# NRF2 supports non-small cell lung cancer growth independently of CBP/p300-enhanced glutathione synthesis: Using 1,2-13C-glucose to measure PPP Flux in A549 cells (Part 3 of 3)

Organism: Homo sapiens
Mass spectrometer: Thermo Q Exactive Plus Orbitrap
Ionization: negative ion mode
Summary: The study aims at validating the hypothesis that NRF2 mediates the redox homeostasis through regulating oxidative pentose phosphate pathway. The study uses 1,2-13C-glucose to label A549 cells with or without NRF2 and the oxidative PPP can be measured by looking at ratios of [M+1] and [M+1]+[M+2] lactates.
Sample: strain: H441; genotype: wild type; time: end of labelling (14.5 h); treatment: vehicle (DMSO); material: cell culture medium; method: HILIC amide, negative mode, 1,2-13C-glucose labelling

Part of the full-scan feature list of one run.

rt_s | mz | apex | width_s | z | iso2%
320 | 155.063 | 9.1e4 | 3 | - | -
320 | 120.021 | 2.1e5 | 1 | - | -
320 | 116.968 | 1.4e5 | 3 | - | -
320 | 248.986 | 9.1e4 | 2 | - | -
320 | 249.100 | 8.2e4 | 3 | - | -
320 | 394.308 | 8.2e4 | 2 | - | -
320 | 167.982 | 8.0e4 | 7 | - | -
320 | 68.013 | 3.5e5 | 2 | - | -
320 | 130.040 | 8.6e4 | 2 | - | -
320 | 148.051 | 8.1e4 | 2 | - | -
321 | 250.981 | 3.1e5 | 45 | - | -
321 | 306.251 | 1.4e5 | 2 | - | -
321 | 120.021 | 2.6e5 | 2 | - | -
321 | 116.886 | 1.5e5 | 2 | - | -
321 | 248.986 | 8.7e4 | 4 | - | -
322 | 210.931 | 6.6e5 | 56 | - | -
322 | 95.951 | 6.0e5 | 24 | - | -
322 | 116.933 | 4.5e5 | 3 | - | -
322 | 99.924 | 2.3e5 | 9 | - | -
322 | 116.923 | 1.4e5 | 4 | - | -
322 | 248.960 | 1.1e5 | 28 | - | -
322 | 132.867 | 9.8e4 | 21 | - | -
322 | 295.920 | 9.2e4 | 11 | - | -
322 | 125.899 | 2.0e5 | 3 | - | -
322 | 154.994 | 1.5e5 | 109 | - | -
322 | 368.871 | 1.1e5 | 2 | - | -
323 | 60.019 | 2.2e5 | 4 | - | -
323 | 125.899 | 1.7e5 | 2 | - | -
323 | 60.031 | 1.5e5 | 4 | - | -
323 | 155.063 | 9.4e4 | 3 | - | -
323 | 60.001 | 1.2e5 | 1 | - | -
323 | 283.537 | 8.8e4 | 3 | - | -
324 | 116.933 | 3.2e5 | 3 | - | -
324 | 155.007 | 1.1e5 | 20 | - | -
324 | 137.026 | 8.7e4 | 5 | - | -
324 | 313.931 | 8.8e5 | 56 | - | -
324 | 383.568 | 2.1e5 | 1 | - | -
324 | 388.813 | 2.0e5 | 1 | - | -
324 | 120.021 | 1.8e5 | 3 | - | -
324 | 116.923 | 1.3e5 | 4 | - | -
